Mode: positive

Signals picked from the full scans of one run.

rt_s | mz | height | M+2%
568 | 140.994 | 4.9e1 | -
570 | 137.965 | 3.9e1 | -
570 | 186.984 | 3.3e1 | -
572 | 141.959 | 5.6e1 | -
572 | 142.994 | 2.2e1 | -
577 | 243.887 | 2.5e1 | -
581 | 141.957 | 3.9e1 | -
584 | 133.976 | 4.5e1 | -
587 | 114.962 | 2.8e1 | -
587 | 100.961 | 2.2e1 | -
588 | 111.019 | 8.9e1 | -
588 | 112.017 | 3.9e1 | -
588 | 154.967 | 2.5e1 | -
590 | 125.965 | 2.2e1 | -
593 | 184.987 | 6.7e1 | -
593 | 187.923 | 2.7e1 | -
601 | 113.965 | 6.2e1 | -
601 | 158.962 | 5.7e1 | -
602 | 141.961 | 4.6e1 | -
602 | 182.963 | 2.4e1 | -
605 | 186.955 | 2.5e1 | -
607 | 111.018 | 1.7e2 | -
607 | 112.017 | 8.8e1 | -
608 | 135.118 | 2.5e1 | -
611 | 139.989 | 3.7e1 | -
611 | 191.178 | 3.5e1 | -
612 | 140.954 | 3.3e1 | -
613 | 140.995 | 4.4e1 | -
613 | 186.978 | 3.5e1 | -
619 | 111.018 | 1.3e2 | -
619 | 112.015 | 7.0e1 | -
621 | 140.951 | 2.4e1 | -
623 | 182.965 | 2.4e1 | -
624 | 111.019 | 1.0e2 | -
624 | 112.016 | 3.8e1 | -
625 | 153.960 | 2.2e1 | -
627 | 184.986 | 5.2e1 | -
627 | 142.990 | 2.4e1 | -
629 | 138.982 | 6.5e1 | -
630 | 140.994 | 6.9e1 | -
